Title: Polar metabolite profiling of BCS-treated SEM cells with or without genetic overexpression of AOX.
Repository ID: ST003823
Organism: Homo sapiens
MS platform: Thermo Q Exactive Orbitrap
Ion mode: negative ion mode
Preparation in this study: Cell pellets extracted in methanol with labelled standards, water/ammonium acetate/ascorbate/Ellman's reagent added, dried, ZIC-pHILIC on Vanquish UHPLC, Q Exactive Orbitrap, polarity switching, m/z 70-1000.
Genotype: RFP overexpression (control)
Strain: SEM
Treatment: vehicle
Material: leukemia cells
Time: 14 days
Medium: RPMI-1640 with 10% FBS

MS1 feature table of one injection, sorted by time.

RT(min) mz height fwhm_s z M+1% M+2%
7.01 428.935 9.5e4 5 - - -
7.02 128.035 6.1e5 79 1 9 -
7.02 586.992 4.9e5 3 1 15 -
7.02 380.986 3.3e5 3 - - -
7.02 416.946 3.1e5 8 1 12 -
7.02 584.976 2.8e5 4 1 13 -
7.02 153.990 2.6e5 8 - - -
7.02 760.969 2.4e5 5 - - -
7.02 270.101 2.2e5 39 - - -
7.02 594.977 2.1e5 6 1 19 -
7.02 108.003 1.6e5 8 - - -
7.02 169.087 9.8e4 23 - - -
7.02 131.071 9.6e4 9 - - -
7.02 111.020 8.8e4 50 - - -
7.02 372.958 8.6e4 5 - - -
7.02 122.033 8.6e4 20 - - -
7.02 213.186 7.9e4 20 - - -
7.02 176.028 7.8e4 9 - - -
7.02 199.098 7.6e4 14 - - -
7.02 295.885 7.0e4 3 - - -
7.02 103.040 6.7e4 20 - - -
7.04 366.040 1.3e5 27 - - -
7.07 122.991 1.6e6 6 - - -
7.07 426.937 1.3e6 3 1 23 -
7.07 330.046 1.2e6 3 - - -
7.07 151.981 1.1e6 5 - - -
7.07 228.012 1.0e6 3 - - -
7.07 812.923 9.7e5 6 1 45 -
7.07 98.743 9.7e5 6 - - -
7.07 261.981 8.7e5 3 - - -
7.07 398.957 7.6e5 3 - - -
7.07 321.985 6.0e5 3 - - -
7.07 171.987 5.4e5 6 - - -
7.07 185.969 5.1e5 6 - - -
7.07 332.062 4.4e5 3 - - -
7.07 115.040 4.3e5 65 - - -
7.07 277.943 4.3e5 3 - - -
7.07 154.963 3.7e5 6 - - -
7.07 277.994 3.7e5 5 - - -
7.07 106.996 3.3e5 6 - - -
7.07 625.950 2.8e5 3 - - -
7.07 432.922 2.1e5 3 - - -
7.07 167.988 1.9e5 6 - - -
7.12 365.036 9.1e5 25 - - -
7.12 201.025 5.2e5 24 - - -
7.12 174.012 4.9e5 10 1 21 -
7.12 355.052 4.5e5 5 - - -
7.12 226.996 3.5e5 9 - - -
7.12 364.052 1.4e5 16 - - -
7.12 72.993 1.2e5 13 - - -
7.12 100.004 9.2e4 8 - - -
7.12 208.986 8.2e4 6 - - -
7.12 348.029 7.9e4 18 - - -
7.14 337.041 1.4e5 5 - - -
7.14 121.029 8.6e5 99 1 7 -
7.14 320.062 8.4e5 3 1 14 -
7.14 302.052 7.1e5 4 1 13 -
7.14 189.004 4.7e5 8 - - -
7.14 161.036 1.1e5 13 - - -
7.14 123.014 1.1e5 6 - - -
7.14 144.111 6.9e4 6 - - -
7.16 365.029 4.9e5 10 - - -
7.16 386.972 4.0e5 10 1 20 -
7.16 323.062 3.3e5 10 1 13 -
7.16 364.954 3.2e5 10 - - -
7.16 555.003 1.7e5 5 - - -
7.16 338.072 1.0e5 4 - - -
7.16 342.983 9.0e4 9 - - -
7.17 101.024 1.0e6 6 - - -
7.17 782.949 2.7e5 9 - - -
7.17 774.959 2.2e5 10 - - -
7.17 171.103 2.0e5 68 - - -
7.17 207.051 2.0e5 13 - - -
7.17 760.966 1.4e5 6 - - -
7.17 333.046 1.3e5 11 - - -
7.17 137.024 9.2e4 9 - - -
7.17 154.996 8.9e4 6 - - -
7.17 351.960 8.5e4 7 - - -
7.17 174.992 7.3e4 8 - - -
7.17 100.012 6.9e4 10 - - -
7.19 340.991 3.4e5 7 1 12 -
7.19 557.019 2.9e5 9 1 31 -
7.19 368.982 2.0e5 9 - - -
7.19 439.044 7.6e4 9 - - -
7.19 249.061 1.4e6 10 - - -
7.19 752.976 1.0e6 7 1 36 16
7.19 730.991 8.0e5 9 1 31 17
7.19 177.040 7.5e5 84 - - -
7.19 378.988 5.6e5 9 - - -
7.19 291.008 4.5e5 9 - - -
7.19 141.019 3.5e5 13 - - -
7.19 231.051 3.3e5 12 - - -
7.19 157.025 2.9e5 9 - - -
7.19 744.989 2.5e5 6 - - -
7.19 390.048 2.5e5 60 - - -
7.19 322.996 2.2e5 10 - - -
7.19 189.040 2.2e5 12 - - -
7.19 187.025 1.9e5 9 - - -
7.19 113.035 1.9e5 10 - - -
7.19 144.030 1.3e5 12 - - -
